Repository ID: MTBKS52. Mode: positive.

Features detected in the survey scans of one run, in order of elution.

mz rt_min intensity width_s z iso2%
496.453 14.98 2.2e1 5 - -
467.252 14.98 1.4e1 3 - -
548.489 14.99 3.0e1 4 - -
562.488 14.99 2.5e1 3 - -
534.471 14.99 2.5e1 9 - -
895.328 14.99 2.4e1 4 - -
642.550 14.99 2.2e1 9 - -
586.495 14.99 1.3e1 4 - -
568.540 15.00 2.5e1 6 - -
598.422 15.00 2.4e1 5 - -
156.991 15.00 2.0e1 5 - -
639.074 15.00 1.9e1 4 - -
641.085 15.00 1.9e1 7 - -
523.460 15.00 1.8e1 9 - -
223.983 15.01 3.1e1 6 - -
546.454 15.01 2.3e1 6 - -
541.504 15.01 1.4e1 4 - -
584.458 15.01 9.2e0 5 - -
604.529 15.02 3.1e1 5 - -
215.881 15.02 1.3e1 4 - -
504.424 15.02 1.2e1 5 - -
102.510 15.02 1.1e1 7 - -
337.150 15.03 2.8e1 4 - -
592.533 15.03 2.6e1 10 - -
897.349 15.03 1.4e1 4 - -
497.465 15.03 1.2e1 4 - -
895.342 15.04 3.6e1 18 - -
314.263 15.04 2.4e1 4 - -
448.215 15.04 1.9e1 7 - -
767.401 15.04 1.7e1 11 - -
521.441 15.04 1.7e1 6 - -
518.439 15.04 1.6e1 5 - -
167.989 15.04 1.5e1 5 - -
552.510 15.04 3.2e1 4 - -
482.440 15.04 2.3e1 7 - -
270.089 15.04 2.1e1 5 - -
569.549 15.04 1.2e1 5 - -
158.989 15.04 8.3e0 4 - -
520.452 15.05 2.8e1 7 - -
577.495 15.05 1.9e1 6 - -
313.900 15.05 1.5e1 4 - -
301.127 15.05 1.5e1 5 - -
102.094 15.05 8.7e0 5 - -
284.901 15.06 5.1e1 6 - -
566.526 15.06 3.0e1 5 - -
256.907 15.06 2.9e1 13 - -
540.507 15.06 2.8e1 4 - -
125.979 15.06 1.6e1 5 - -
839.435 15.06 1.5e1 5 - -
258.896 15.06 1.5e1 4 - -
555.535 15.06 1.5e1 6 - -
273.162 15.06 1.0e1 3 - -
648.402 15.06 8.1e0 3 - -
622.563 15.07 3.3e1 12 - -
603.365 15.07 2.8e1 11 - -
241.876 15.07 2.0e1 5 - -
542.173 15.07 1.8e1 5 - -
639.090 15.07 1.6e1 4 - -
165.990 15.08 4.7e1 9 - -
550.495 15.08 3.3e1 14 - -
574.495 15.08 2.2e1 4 - -
704.620 15.08 1.3e1 5 - -
137.963 15.08 9.1e0 4 - -
302.966 15.09 2.3e1 5 - -
590.517 15.09 2.2e1 6 - -
862.394 15.09 1.9e1 4 - -
551.482 15.09 1.6e1 4 - -
500.481 15.09 1.1e1 6 - -
605.543 15.09 1.9e1 10 - -
241.880 15.09 1.8e1 4 - -
145.959 15.10 5.5e1 17 - -
564.507 15.10 2.9e1 8 - -
506.430 15.10 2.8e1 4 - -
622.573 15.10 2.5e1 6 - -
480.417 15.10 2.1e1 5 - -
492.424 15.10 1.7e1 5 - -
523.461 15.10 1.7e1 7 - -
124.966 15.10 1.0e1 6 - -
546.459 15.11 2.5e1 4 - -
861.415 15.12 3.7e1 4 - -
610.579 15.12 3.5e1 7 - -
100.962 15.12 3.1e1 3 - -
883.378 15.12 1.9e1 5 - -
449.239 15.12 1.5e1 3 - -
441.262 15.12 1.4e1 4 - -
478.414 15.12 9.1e0 4 - -
229.142 15.12 9.1e0 5 - -
508.228 15.13 3.9e1 5 - -
138.983 15.13 3.2e1 9 - -
524.475 15.13 3.0e1 4 - -
588.507 15.13 2.8e1 5 - -
506.229 15.13 2.2e1 5 - -
167.986 15.13 2.1e1 9 - -
103.962 15.13 1.8e1 9 - -
113.518 15.13 1.4e1 12 - -
570.536 15.13 1.3e1 3 - -
647.572 15.13 1.2e1 6 - -
111.475 15.13 8.9e0 5 - -
245.871 15.14 4.3e1 6 - -
594.544 15.14 3.5e1 4 - -
596.555 15.14 3.1e1 6 - -
110.022 15.14 2.8e1 19 - -
537.486 15.14 2.0e1 7 - -
623.591 15.14 1.7e1 4 - -
144.987 15.15 4.9e1 8 - -
604.530 15.15 4.1e1 6 - -
610.591 15.15 3.5e1 4 - -
862.409 15.15 2.8e1 7 - -
314.266 15.15 1.7e1 3 - -
182.188 15.15 1.4e1 4 - -
706.637 15.15 1.1e1 3 - -
554.389 15.15 3.7e1 3 - -
494.431 15.15 2.7e1 10 - -
630.547 15.15 2.5e1 7 - -
549.470 15.15 2.2e1 3 - -
637.604 15.15 1.7e1 4 - -
626.603 15.15 1.3e1 3 - -
146.978 15.16 2.7e1 3 - -
286.899 15.16 2.6e1 7 - -
595.540 15.16 2.5e1 6 - -
567.523 15.16 2.1e1 3 - -
156.990 15.16 1.9e1 6 - -
572.468 15.16 1.5e1 7 - -
714.618 15.16 1.2e1 5 - -
302.882 15.16 1.0e1 4 - -
615.494 15.16 8.1e0 4 - -
142.992 15.17 4.4e1 20 - -
223.985 15.17 3.7e1 6 - -
559.340 15.17 3.3e1 9 - -
498.461 15.17 2.5e1 5 - -
111.695 15.17 1.6e1 6 - -
927.165 15.17 1.5e1 6 - -
454.416 15.17 1.0e1 3 - -
624.590 15.18 3.1e1 8 - -
546.469 15.18 2.6e1 4 - -
539.498 15.18 2.0e1 5 - -
145.956 15.19 5.5e1 13 - -
541.166 15.19 5.0e1 8 - -
554.521 15.19 3.0e1 9 - -
688.598 15.19 2.4e1 3 - -
579.518 15.19 2.2e1 12 - -
182.965 15.20 5.0e1 4 - -
144.984 15.20 4.4e1 16 - -
548.474 15.20 4.2e1 10 - -
632.559 15.20 2.9e1 11 - -
636.593 15.20 2.7e1 5 - -
650.609 15.20 2.5e1 4 - -
541.516 15.20 1.8e1 9 - -
125.973 15.20 1.5e1 8 - -
553.498 15.20 1.4e1 3 - -
314.262 15.20 1.3e1 3 - -
562.493 15.20 3.5e1 6 1 -
856.445 15.20 2.2e1 4 - -
103.966 15.20 1.7e1 9 - -
606.545 15.21 3.7e1 17 - -
597.572 15.21 1.6e1 8 - -
592.532 15.22 3.5e1 5 - -
660.587 15.22 2.9e1 4 - -
621.561 15.22 2.5e1 5 - -
534.464 15.22 2.5e1 5 - -
631.539 15.22 1.3e1 7 - -
215.120 15.22 1.1e1 4 - -
471.302 15.23 5.5e1 2 - -
453.758 15.23 4.9e1 7 - -
508.237 15.23 3.2e1 6 - -
676.607 15.23 2.2e1 6 - -
688.625 15.23 1.5e1 4 - -
665.622 15.23 1.4e1 4 - -
561.483 15.23 1.3e1 6 - -
653.608 15.23 1.1e1 5 - -
515.324 15.24 5.5e1 5 - -
100.965 15.24 2.4e1 9 - -
715.138 15.24 1.8e1 14 - -
884.395 15.24 1.7e1 10 - -
547.471 15.24 1.4e1 5 - -
673.594 15.24 1.2e1 4 - -
182.963 15.25 5.7e1 22 - -
608.564 15.25 4.4e1 7 - -
540.511 15.25 3.7e1 10 - -
114.019 15.25 3.3e1 27 - -
646.576 15.25 3.2e1 16 - -
124.969 15.25 2.2e1 7 - -
101.968 15.25 2.0e1 9 - -
628.508 15.25 1.7e1 7 - -
524.480 15.26 4.4e1 10 - -
576.498 15.26 3.7e1 5 - -
632.566 15.26 3.6e1 7 - -
117.966 15.26 3.5e1 18 - -
594.543 15.26 3.4e1 5 - -
539.153 15.26 2.6e1 8 - -
447.215 15.26 2.5e1 6 - -
573.486 15.26 1.4e1 6 - -
112.089 15.26 1.3e1 6 - -
605.536 15.26 2.3e1 11 - -
465.231 15.26 2.2e1 3 - -
635.588 15.26 2.1e1 6 - -
896.349 15.26 1.2e1 7 - -
144.983 15.27 5.3e1 5 - -
284.901 15.27 3.5e1 14 - -
526.493 15.27 3.0e1 4 - -
883.363 15.27 2.3e1 7 - -
539.504 15.27 2.1e1 6 - -
692.647 15.27 1.9e1 4 - -
542.529 15.27 1.7e1 8 - -
584.483 15.27 1.7e1 6 - -
654.609 15.27 1.3e1 3 - -
620.555 15.28 3.8e1 8 - -
622.573 15.28 3.7e1 5 - -
223.985 15.28 3.2e1 8 - -
568.537 15.28 3.0e1 10 - -
496.448 15.28 2.9e1 4 - -
498.471 15.28 2.7e1 7 - -
494.773 15.28 2.6e1 11 - -
644.553 15.28 2.4e1 8 - -
256.899 15.28 2.1e1 4 - -
677.621 15.28 1.6e1 5 - -
558.450 15.28 1.5e1 3 - -
111.278 15.28 1.4e1 8 - -
542.171 15.28 1.4e1 4 - -
101.511 15.29 4.2e1 33 - -
523.468 15.29 2.2e1 11 - -
485.248 15.29 2.1e1 5 - -
506.217 15.29 1.5e1 4 - -
142.989 15.30 3.6e1 4 - -
534.461 15.30 3.2e1 5 - -
660.577 15.30 2.5e1 4 - -
537.483 15.30 2.5e1 6 - -
589.515 15.30 2.1e1 4 - -
897.344 15.30 1.9e1 3 - -
699.612 15.30 1.3e1 3 - -
215.122 15.30 1.3e1 5 - -
550.491 15.31 4.6e1 6 1 -
562.481 15.31 3.9e1 9 - -
593.528 15.31 2.3e1 5 - -
422.342 15.31 1.7e1 3 - -
927.155 15.31 1.4e1 7 - -
110.020 15.31 1.3e1 6 - -
554.534 15.31 4.4e1 5 - -
138.981 15.31 3.5e1 6 - -
496.456 15.31 2.5e1 3 - -
525.472 15.31 2.1e1 3 - -
587.477 15.31 1.9e1 4 - -
338.326 15.31 1.3e1 3 - -
536.481 15.32 4.4e1 17 - -
510.467 15.32 4.1e1 7 - -
560.478 15.32 3.1e1 4 - -
100.962 15.32 2.2e1 20 - -
547.441 15.32 1.6e1 6 - -
450.352 15.33 3.2e1 4 - -
623.582 15.33 2.1e1 5 - -
581.541 15.33 1.8e1 5 - -
124.967 15.33 1.1e1 6 - -
555.529 15.34 2.0e1 7 - -
125.980 15.34 1.1e1 6 - -
550.498 15.35 5.0e1 3 - -
608.554 15.35 4.6e1 13 - -
101.014 15.35 4.1e1 30 - -
635.577 15.35 2.4e1 5 - -
658.584 15.35 1.8e1 6 - -
182.186 15.35 1.5e1 5 - -
533.437 15.35 1.5e1 5 - -
470.437 15.35 1.4e1 6 - -
112.977 15.35 1.1e1 4 - -
650.593 15.36 3.6e1 9 - -
508.443 15.36 3.2e1 10 - -
156.992 15.36 2.0e1 13 - -
600.499 15.36 2.0e1 2 - -
884.414 15.36 1.8e1 4 - -
603.339 15.36 1.3e1 3 - -
714.636 15.36 1.1e1 6 - -
541.170 15.37 4.7e1 16 - -
453.754 15.37 4.1e1 9 - -
496.447 15.37 2.9e1 4 - -
494.786 15.37 2.2e1 5 - -
113.967 15.37 1.4e1 8 - -
592.531 15.37 5.2e1 6 - -
546.457 15.37 2.9e1 12 - -
614.521 15.37 2.8e1 4 - -
537.477 15.37 2.5e1 7 - -
657.562 15.37 1.7e1 6 - -
541.505 15.37 1.6e1 6 - -
137.967 15.37 1.0e1 6 - -
529.215 15.38 3.6e1 9 - -
582.558 15.38 3.5e1 3 - -
494.434 15.38 2.3e1 3 - -
628.526 15.38 2.1e1 7 - -
967.466 15.38 1.2e1 5 - -
643.541 15.38 1.0e1 5 - -
142.994 15.39 3.5e1 5 - -
629.122 15.39 1.8e1 3 - -
598.570 15.39 1.7e1 4 - -
861.398 15.40 5.0e1 16 - -
540.503 15.40 4.5e1 10 - -
596.573 15.40 3.3e1 7 - -
534.453 15.40 3.0e1 8 - -
595.557 15.40 2.8e1 5 - -
553.505 15.40 2.4e1 10 - -
110.019 15.40 2.0e1 5 - -
581.524 15.40 1.9e1 3 - -
449.227 15.40 1.6e1 3 - -
682.566 15.40 1.4e1 6 - -
716.655 15.40 1.3e1 5 - -
112.971 15.40 8.1e0 5 - -
554.518 15.41 4.6e1 6 - -
245.876 15.41 3.5e1 12 - -
684.571 15.41 1.9e1 3 - -
167.985 15.41 1.7e1 14 - -
640.514 15.41 1.4e1 4 - -
679.646 15.41 1.3e1 3 - -
241.878 15.41 1.2e1 6 - -
182.961 15.42 4.5e1 9 - -
508.453 15.42 4.1e1 6 - -
633.557 15.42 2.9e1 4 - -
628.545 15.42 2.3e1 5 - -
675.609 15.42 1.8e1 2 - -
102.510 15.42 1.1e1 11 - -
522.470 15.42 4.9e1 4 - -
608.569 15.42 4.9e1 6 - -
588.509 15.42 3.5e1 4 - -
512.482 15.42 3.0e1 4 - -
593.540 15.42 2.9e1 10 - -
551.496 15.42 2.3e1 5 - -
533.451 15.42 1.6e1 4 - -
111.970 15.42 1.3e1 4 - -
626.498 15.42 1.1e1 4 - -
185.114 15.42 8.4e0 6 - -
562.492 15.43 3.6e1 7 - -
672.574 15.43 2.6e1 4 - -
113.518 15.43 1.6e1 8 - -
244.875 15.43 1.4e1 7 - -
101.965 15.43 1.3e1 4 - -
795.324 15.43 8.1e0 4 - -
630.556 15.44 2.7e1 5 - -
549.477 15.44 2.2e1 4 - -
506.434 15.44 2.1e1 5 - -
928.169 15.44 1.8e1 5 - -
508.236 15.45 5.4e1 27 - -
564.502 15.45 5.1e1 5 - -
647.566 15.45 1.9e1 9 - -
215.120 15.45 1.5e1 3 - -
677.606 15.45 1.1e1 4 - -
527.526 15.45 1.0e1 4 - -
580.534 15.46 5.6e1 8 - -
603.519 15.46 2.2e1 4 - -
528.504 15.46 2.0e1 6 - -
555.520 15.46 2.0e1 4 - -
611.582 15.46 2.0e1 4 - -
136.027 15.46 1.1e1 5 - -
550.489 15.47 5.3e1 5 - -
103.962 15.47 1.7e1 5 - -
897.326 15.47 1.3e1 6 - -
536.481 15.47 4.4e1 5 - -
565.509 15.47 2.7e1 12 - -
644.549 15.47 2.6e1 6 - -
623.593 15.47 2.4e1 6 - -
657.567 15.47 1.4e1 4 - -
857.458 15.47 1.4e1 5 - -
504.427 15.47 1.1e1 6 - -
592.534 15.48 5.6e1 3 - -
648.596 15.48 5.0e1 8 - -
609.564 15.48 3.6e1 4 - -
674.596 15.48 3.3e1 6 - -
883.387 15.48 3.3e1 12 - -
586.476 15.48 1.9e1 5 - -
158.971 15.48 1.6e1 7 - -
110.022 15.48 1.4e1 3 - -
576.504 15.49 5.0e1 5 - -
561.471 15.49 2.6e1 5 - -
895.361 15.49 1.8e1 4 - -
575.493 15.49 1.4e1 3 - -
928.148 15.49 1.4e1 3 - -
142.990 15.50 3.7e1 5 - -
692.643 15.50 2.8e1 4 - -
702.627 15.50 2.3e1 4 - -
113.522 15.50 1.6e1 7 - -
701.631 15.50 1.2e1 4 - -
550.496 15.51 5.0e1 5 - -
636.591 15.51 4.2e1 11 - -
567.532 15.51 2.7e1 6 - -
543.160 15.51 2.0e1 6 - -
154.976 15.51 8.8e0 5 - -
648.580 15.52 5.2e1 4 - -
620.563 15.52 5.0e1 11 - -
165.993 15.52 4.3e1 7 - -
660.582 15.52 3.3e1 15 - -
532.455 15.52 2.3e1 8 - -
647.578 15.52 2.3e1 5 - -
583.564 15.52 1.7e1 4 - -
156.994 15.52 1.1e1 2 - -
883.398 15.53 3.0e1 3 - -
666.647 15.53 2.4e1 7 - -
718.634 15.53 2.0e1 4 - -
659.568 15.53 2.0e1 10 - -
671.567 15.53 1.5e1 4 - -
588.497 15.53 3.7e1 7 - -
638.606 15.53 3.4e1 3 - -
101.513 15.53 3.3e1 6 - -
563.495 15.53 2.7e1 3 - -
605.548 15.53 2.7e1 3 - -
688.607 15.53 2.5e1 10 - -
